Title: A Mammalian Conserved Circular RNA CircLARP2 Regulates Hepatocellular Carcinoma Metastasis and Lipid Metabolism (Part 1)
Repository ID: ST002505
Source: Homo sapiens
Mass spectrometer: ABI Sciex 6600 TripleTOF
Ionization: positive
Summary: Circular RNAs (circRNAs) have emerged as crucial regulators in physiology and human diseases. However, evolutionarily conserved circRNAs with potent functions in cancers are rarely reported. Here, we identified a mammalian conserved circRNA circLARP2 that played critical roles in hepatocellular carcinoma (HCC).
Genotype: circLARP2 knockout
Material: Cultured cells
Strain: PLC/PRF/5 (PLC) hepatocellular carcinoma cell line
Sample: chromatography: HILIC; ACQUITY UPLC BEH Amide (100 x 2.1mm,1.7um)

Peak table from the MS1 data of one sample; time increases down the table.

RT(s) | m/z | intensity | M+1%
257 | 266.924 | 2.3e3 | -
257 | 602.914 | 1.0e4 | -
257 | 558.855 | 8.4e3 | -
257 | 991.826 | 8.1e3 | 26
257 | 136.521 | 5.1e3 | -
257 | 1089.800 | 4.6e3 | 53
257 | 897.846 | 4.2e3 | -
257 | 672.912 | 3.6e3 | -
257 | 1187.773 | 3.0e3 | 56
257 | 735.877 | 2.6e3 | -
257 | 739.825 | 2.4e3 | -
258 | 331.862 | 7.7e3 | -
258 | 1116.714 | 7.5e3 | -
258 | 1022.723 | 6.9e3 | 26
258 | 799.867 | 5.7e3 | -
258 | 140.935 | 5.1e3 | -
258 | 658.828 | 5.1e3 | -
258 | 995.822 | 2.8e3 | 40
258 | 318.875 | 2.6e3 | -
259 | 826.769 | 1.3e4 | 19
259 | 728.792 | 1.2e4 | 18
259 | 924.749 | 9.3e3 | 27
259 | 1118.701 | 8.3e3 | 39
259 | 766.737 | 5.3e3 | -
259 | 414.892 | 4.1e3 | -
259 | 1117.703 | 3.3e3 | -
259 | 527.204 | 3.1e3 | -
259 | 1058.669 | 3.0e3 | -
259 | 1018.729 | 1.9e4 | 42
259 | 602.780 | 1.1e4 | -
259 | 234.192 | 9.8e3 | -
259 | 862.703 | 5.6e3 | -
259 | 624.872 | 3.5e3 | -
260 | 504.799 | 7.6e3 | 18
260 | 1060.663 | 3.8e3 | -
260 | 210.873 | 3.4e3 | -
260 | 292.880 | 3.3e3 | -
260 | 612.806 | 2.6e3 | -
260 | 768.725 | 2.5e3 | -
260 | 508.793 | 2.4e3 | -
